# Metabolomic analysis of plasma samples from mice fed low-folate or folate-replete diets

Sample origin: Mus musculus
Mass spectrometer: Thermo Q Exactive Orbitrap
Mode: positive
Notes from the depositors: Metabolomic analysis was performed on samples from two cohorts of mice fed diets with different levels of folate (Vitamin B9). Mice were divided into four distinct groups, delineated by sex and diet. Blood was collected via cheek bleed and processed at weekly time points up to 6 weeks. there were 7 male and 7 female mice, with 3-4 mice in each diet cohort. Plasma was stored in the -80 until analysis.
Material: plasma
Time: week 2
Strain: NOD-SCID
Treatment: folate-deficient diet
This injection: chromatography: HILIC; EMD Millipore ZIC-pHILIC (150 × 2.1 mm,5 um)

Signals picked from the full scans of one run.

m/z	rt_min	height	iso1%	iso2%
183.078	7.74	3.8e5	-	-
965.358	7.74	3.5e5	-	-
129.092	7.74	2.5e5	-	-
875.926	7.74	2.1e5	-	-
963.141	7.74	1.8e5	-	-
164.071	7.74	1.7e5	-	-
155.071	7.74	1.7e5	-	-
193.095	7.74	1.1e5	-	-
871.726	7.76	1.1e6	-	-
226.045	7.76	8.1e5	-	-
872.026	7.76	7.0e5	-	-
173.082	7.76	4.9e5	-	-
783.630	7.76	4.6e5	-	-
960.690	7.76	4.4e5	-	-
135.096	7.76	3.2e5	-	-
107.620	7.76	2.8e5	-	-
988.814	7.76	2.6e5	-	-
182.016	7.76	2.5e5	-	-
107.632	7.76	2.5e5	-	-
963.356	7.76	2.3e5	-	-
107.049	7.76	1.9e5	-	-
107.843	7.76	1.7e5	-	-
107.818	7.76	1.7e5	-	-
129.064	7.76	1.6e5	-	-
107.583	7.76	1.1e5	-	-
871.626	7.78	7.9e5	64	-
782.831	7.78	5.2e5	-	-
991.257	7.78	4.2e5	-	-
794.118	7.78	3.4e5	-	-
184.088	7.78	1.9e5	-	-
405.200	7.78	1.7e5	-	-
189.149	7.78	1.3e5	-	-
971.141	7.80	1.0e6	-	-
971.252	7.80	5.6e5	84	-
969.476	7.80	4.4e5	-	-
135.107	7.80	3.1e5	-	-
870.560	7.80	3.0e5	-	-
115.050	7.80	2.8e5	-	-
141.066	7.80	2.2e5	-	-
258.145	7.80	2.0e5	-	-
107.645	7.80	2.0e5	-	-
107.608	7.80	2.0e5	-	-
86.096	7.82	1.9e5	-	-
873.827	7.84	1.2e6	-	-
966.805	7.84	5.1e5	-	-
966.916	7.84	4.0e5	-	-
973.144	7.84	3.4e5	-	-
794.390	7.84	3.3e5	-	-
872.324	7.84	2.6e5	-	-
784.132	7.84	2.6e5	-	-
929.239	7.84	2.4e5	-	-
872.225	7.86	5.3e5	-	-
212.085	7.86	5.2e5	-	-
973.029	7.86	3.5e5	-	-
972.035	7.86	3.1e5	-	-
971.472	7.86	2.9e5	-	-
90.055	7.86	2.0e5	-	-
873.229	7.88	1.3e6	-	-
875.531	7.88	7.1e5	-	-
874.930	7.88	6.6e5	50	-
956.136	7.88	4.0e5	-	-
873.566	7.88	2.8e5	-	-
162.102	7.90	7.3e5	-	-
794.299	7.90	4.9e5	-	-
967.030	7.90	2.9e5	-	-
875.331	7.91	1.1e6	-	-
875.232	7.91	8.8e5	-	-
743.741	7.91	5.2e5	-	-
826.100	7.91	5.2e5	-	-
291.119	7.91	2.9e5	-	-
971.030	7.93	1.3e6	-	-
871.826	7.93	1.0e6	-	-
971.361	7.93	4.4e5	-	-
161.092	7.93	3.9e5	-	-
133.061	7.93	3.2e5	-	-
969.916	7.93	2.9e5	-	-
103.039	7.93	1.6e5	-	-
875.430	7.95	9.3e5	-	-
874.029	7.95	6.1e5	-	-
972.808	7.95	6.0e5	-	-
972.144	7.95	4.3e5	-	-
708.183	7.95	4.0e5	-	-
874.694	7.95	3.3e5	221	-
772.583	7.95	2.6e5	-	-
708.373	7.97	9.2e5	-	-
873.928	7.97	8.4e5	-	-
74.068	7.97	3.3e5	-	-
162.059	7.99	8.9e5	-	-
875.629	7.99	5.6e5	-	-
794.026	7.99	5.3e5	-	-
675.127	7.99	4.5e5	-	-
215.139	7.99	3.9e5	-	-
735.394	7.99	2.9e5	-	-
743.992	7.99	2.8e5	-	-
102.091	7.99	2.7e5	-	-
189.114	7.99	2.4e5	-	-
136.022	7.99	2.1e5	-	-
84.396	7.99	1.6e5	-	-
708.513	8.01	6.4e5	-	-
826.212	8.01	5.1e5	-	-
972.368	8.01	4.9e5	46	-
144.102	8.01	3.7e5	-	-
162.126	8.01	3.6e5	-	-
123.040	8.01	3.1e5	-	-
794.482	8.01	2.7e5	-	-
212.178	8.01	2.4e5	-	-
708.564	8.01	2.1e5	-	-
875.131	8.03	1.1e6	-	-
743.542	8.03	4.6e5	-	-
362.138	8.03	4.2e5	-	-
445.165	8.03	3.8e5	-	-
190.119	8.03	2.9e5	-	-
213.123	8.03	2.6e5	-	-
266.111	8.05	8.6e5	-	-
675.990	8.05	6.6e5	-	-
794.116	8.05	5.0e5	-	-
212.106	8.05	4.6e5	-	-
871.625	8.05	4.0e5	-	-
301.083	8.05	3.1e5	-	-
783.509	8.05	2.2e5	-	-
792.843	8.05	1.7e5	-	-
972.921	8.07	4.8e5	-	-
646.819	8.07	4.3e5	-	-
782.621	8.07	3.6e5	-	-
646.645	8.07	3.4e5	-	-
135.106	8.07	3.0e5	-	-
783.756	8.07	2.9e5	-	-
198.124	8.07	1.9e5	-	-
405.199	8.07	1.8e5	-	-
315.082	8.09	7.5e5	-	-
708.421	8.09	3.3e5	-	-
743.690	8.11	7.4e5	-	-
676.265	8.11	6.1e5	-	-
783.629	8.11	4.8e5	-	-
874.752	8.11	4.5e5	-	-
303.118	8.11	3.9e5	-	-
135.107	8.11	3.5e5	-	-
385.128	8.11	3.3e5	-	-
128.954	8.11	3.0e5	-	-
135.060	8.11	2.2e5	-	-
400.244	8.11	2.2e5	-	-
257.149	8.11	1.9e5	-	-
91.075	8.11	1.6e5	-	-
708.325	8.13	6.1e5	-	-
206.045	8.13	3.2e5	-	-
87.399	8.13	2.5e5	-	-
826.208	8.13	2.4e5	-	-
676.128	8.15	6.9e5	-	-
344.134	8.15	3.2e5	-	-
744.393	8.15	2.2e5	-	-
123.964	8.15	2.1e5	-	-
781.807	8.15	1.9e5	-	-
676.173	8.17	4.0e5	-	-
794.390	8.17	3.6e5	-	-
112.076	8.19	4.4e5	-	-
84.081	8.19	1.5e5	-	-
148.097	8.21	8.6e5	-	-
197.090	8.21	7.1e5	-	-
826.151	8.21	5.4e5	-	-
744.488	8.21	5.2e5	-	-
134.081	8.21	3.7e5	-	-
793.936	8.21	2.8e5	-	-
329.005	8.21	2.5e5	-	-
145.986	8.21	2.2e5	-	-
173.092	8.23	8.8e5	-	-
750.145	8.23	3.4e5	-	-
853.371	8.23	3.1e5	-	-
212.012	8.23	1.9e5	-	-
833.586	8.23	1.8e5	-	-
763.593	8.23	1.5e5	-	-
782.674	8.25	6.2e5	-	-
743.591	8.25	5.3e5	-	-
683.360	8.25	3.5e5	-	-
204.009	8.25	1.5e5	-	-
743.840	8.27	5.4e5	-	-
782.726	8.27	3.3e5	-	-
706.943	8.27	2.7e5	-	-
74.024	8.27	1.9e5	-	-
743.642	8.29	6.9e5	-	-
172.067	8.29	3.3e5	-	-
782.777	8.29	3.2e5	-	-
968.029	8.29	2.7e5	-	-
708.467	8.31	3.3e5	-	-
646.733	8.31	2.9e5	-	-
646.775	8.31	2.9e5	-	-
803.291	8.31	2.9e5	-	-
927.128	8.31	2.4e5	-	-
676.219	8.33	4.9e5	-	-
269.111	8.33	4.8e5	-	-
213.000	8.33	3.4e5	-	-
653.781	8.33	3.2e5	-	-
135.107	8.33	2.8e5	-	-
135.097	8.33	2.5e5	-	-
70.065	8.33	1.9e5	-	-
261.144	8.33	1.9e5	-	-
735.730	8.33	1.6e5	-	-
708.277	8.35	6.4e5	-	-
890.231	8.35	4.8e5	-	-
853.430	8.35	4.7e5	-	-
683.315	8.35	3.5e5	-	-
972.700	8.35	2.9e5	-	-
813.682	8.35	2.4e5	-	-
212.175	8.35	2.2e5	-	-
988.922	8.37	4.3e5	-	-
989.034	8.37	4.2e5	-	-
348.176	8.37	3.6e5	-	-
782.831	8.37	3.3e5	-	-
750.198	8.37	3.2e5	-	-
520.275	8.37	2.6e5	-	-
653.564	8.37	2.5e5	-	-
633.178	8.37	1.8e5	-	-
853.557	8.39	3.0e5	-	-
710.692	8.39	2.9e5	-	-
652.344	8.39	2.6e5	-	-
853.307	8.39	2.3e5	-	-
423.183	8.39	2.0e5	-	-
743.741	8.41	7.1e5	-	-
744.440	8.41	3.6e5	-	-
989.145	8.41	3.6e5	-	-
652.430	8.41	3.2e5	-	-
989.256	8.41	2.7e5	-	-
385.003	8.41	2.6e5	-	-
357.092	8.41	2.3e5	-	-
681.948	8.41	2.2e5	-	-
168.077	8.41	2.1e5	-	-
205.068	8.43	1.2e6	-	-
334.140	8.43	8.5e5	-	-
676.037	8.43	7.0e5	-	-
988.699	8.43	5.0e5	-	-
181.033	8.43	3.8e5	-	-
646.819	8.43	3.6e5	-	-
184.064	8.43	3.5e5	-	-
750.392	8.43	3.4e5	-	-
346.161	8.43	3.2e5	-	-
269.040	8.43	2.9e5	-	-
219.027	8.43	2.8e5	-	-
276.144	8.43	2.3e5	-	-
247.058	8.45	7.5e5	-	-
714.280	8.45	4.4e5	-	-
683.268	8.45	4.0e5	-	-
822.646	8.45	2.3e5	-	-
135.143	8.45	1.7e5	-	-
203.015	8.47	5.6e5	-	-
652.300	8.47	3.6e5	-	-
853.494	8.47	3.1e5	-	-
681.815	8.47	2.2e5	-	-
245.113	8.47	1.9e5	-	-
271.092	8.49	9.0e5	-	-
744.679	8.49	5.4e5	-	-
988.812	8.49	4.4e5	-	-
751.346	8.49	4.0e5	-	-
127.050	8.49	3.1e5	-	-
781.251	8.49	2.8e5	63	-
130.159	8.49	2.0e5	-	-
708.138	8.49	2.0e5	-	-
383.203	8.49	1.9e5	-	-
90.055	8.51	6.4e5	-	-
139.050	8.51	5.6e5	-	-
681.857	8.51	4.6e5	-	-
188.103	8.51	4.3e5	-	-
743.793	8.51	4.1e5	-	-
823.011	8.51	3.6e5	-	-
230.102	8.51	3.1e5	-	-
750.441	8.51	2.8e5	-	-
744.490	8.51	2.1e5	-	-
262.128	8.53	5.7e5	-	-
781.761	8.53	4.9e5	-	-
781.615	8.53	4.3e5	-	-
714.235	8.53	3.8e5	-	-
749.992	8.53	3.4e5	-	-
203.103	8.53	3.0e5	-	-
683.406	8.53	2.6e5	-	-
176.128	8.53	2.1e5	-	-
674.134	8.53	2.0e5	-	-
134.081	8.55	5.4e5	-	-
823.120	8.55	3.2e5	-	-
874.931	8.55	3.1e5	-	-
317.174	8.55	2.8e5	-	-
706.847	8.55	2.5e5	-	-
790.889	8.56	5.6e5	-	-
744.536	8.56	5.2e5	-	-
683.180	8.56	5.2e5	-	-
833.214	8.56	4.6e5	-	-
744.773	8.56	3.6e5	-	-
212.014	8.56	3.3e5	-	-
826.099	8.56	2.8e5	-	-
834.825	8.56	2.7e5	-	-
163.060	8.58	9.0e5	-	-
750.092	8.58	8.8e5	-	-
669.179	8.58	6.3e5	45	43
247.140	8.58	4.3e5	-	-
154.098	8.58	4.1e5	-	-
743.640	8.58	3.6e5	-	-
782.061	8.58	3.4e5	-	-
749.891	8.58	2.9e5	108	-
834.775	8.58	2.6e5	-	-
214.099	8.60	8.4e5	-	-
212.106	8.60	6.5e5	-	-
168.069	8.60	3.9e5	-	-
295.128	8.60	3.4e5	-	-
791.099	8.60	2.8e5	-	-
743.591	8.60	2.8e5	-	-
782.830	8.60	2.4e5	-	-
313.983	8.62	4.3e5	-	-
683.271	8.62	3.8e5	-	-
169.036	8.62	3.8e5	-	-
751.244	8.62	3.5e5	-	-
322.106	8.62	2.8e5	-	-
744.822	8.62	2.7e5	-	-
772.582	8.62	1.5e5	-	-
212.078	8.62	1.4e5	-	-
248.113	8.64	4.1e5	-	-
868.792	8.64	2.7e5	-	-
380.048	8.66	1.0e6	-	-
789.414	8.68	4.6e5	-	-
379.051	8.68	2.2e5	-	-
660.063	8.68	1.8e5	-	-
715.567	8.70	3.4e5	-	-
128.071	8.70	1.6e5	-	-
497.060	8.72	7.0e5	-	-
448.050	8.72	6.1e5	-	-
285.046	8.72	3.8e5	-	-
393.050	8.72	3.3e5	-	-
489.123	8.72	3.0e5	-	-
719.056	8.72	2.7e5	-	-
87.044	8.72	1.4e5	-	-
338.050	8.74	1.2e6	-	-
713.065	8.74	1.2e6	-	-
340.047	8.74	1.0e6	-	-
711.068	8.74	9.6e5	-	-
499.057	8.74	8.7e5	-	-
444.056	8.74	8.2e5	-	-
490.120	8.74	6.8e5	-	-
336.053	8.74	6.7e5	-	-
501.054	8.74	6.6e5	-	-
709.070	8.74	5.2e5	-	-
177.043	8.74	5.0e5	-	-
179.041	8.74	4.7e5	-	-
873.728	8.74	4.4e5	-	-
342.044	8.74	3.9e5	-	-
744.631	8.74	3.8e5	-	-
391.053	8.74	3.5e5	-	-
503.051	8.74	3.2e5	-	-
283.050	8.74	3.0e5	-	-
276.074	8.74	2.3e5	-	-
797.164	8.74	2.2e5	-	-
389.056	8.74	1.8e5	-	-
162.076	8.76	1.2e6	-	-
446.053	8.76	9.4e5	-	-
715.062	8.76	8.9e5	-	-
144.066	8.76	6.8e5	-	-
127.039	8.76	6.1e5	-	-
234.097	8.76	5.6e5	-	-
333.098	8.76	4.5e5	-	-
790.837	8.76	4.0e5	-	-
287.129	8.76	3.5e5	-	-
130.050	8.76	3.2e5	-	-
315.088	8.76	3.2e5	-	-
442.059	8.76	3.1e5	-	-
109.028	8.76	2.1e5	-	-
202.180	8.76	2.0e5	-	-
85.028	8.78	1.3e6	-	-
145.050	8.78	1.1e6	-	-
213.094	8.78	6.1e5	-	-
323.000	8.78	5.7e5	-	-
789.361	8.78	5.2e5	-	-
868.624	8.78	5.2e5	-	-
787.712	8.78	4.9e5	-	-
97.028	8.78	4.3e5	-	-
882.343	8.78	3.2e5	-	-
306.030	8.80	1.1e6	-	-
495.076	8.80	8.9e5	-	-
383.115	8.80	7.8e5	-	-
219.134	8.80	5.8e5	-	-
494.079	8.80	5.0e5	-	-
84.285	8.80	4.3e5	-	-
230.114	8.80	3.9e5	-	-
87.399	8.80	3.7e5	-	-
84.508	8.80	3.2e5	-	-
107.065	8.82	1.3e6	-	-
789.307	8.82	8.4e5	-	-
406.079	8.82	6.7e5	-	-
789.572	8.82	6.3e5	-	-
274.091	8.82	5.9e5	-	-
308.114	8.82	5.4e5	-	-
822.909	8.82	5.4e5	-	-
822.804	8.82	5.1e5	-	-
822.960	8.82	4.8e5	-	-
218.150	8.82	4.5e5	-	-
602.190	8.84	1.1e6	-	-
781.860	8.84	8.9e5	-	-
487.182	8.84	5.9e5	-	-
853.434	8.84	5.6e5	-	-
823.013	8.84	5.5e5	-	-
385.003	8.84	3.4e5	-	-
83.060	8.85	8.9e5	-	-
750.042	8.85	8.5e5	-	-
84.044	8.85	8.3e5	-	-
281.030	8.85	6.6e5	-	-
834.990	8.85	6.2e5	-	-
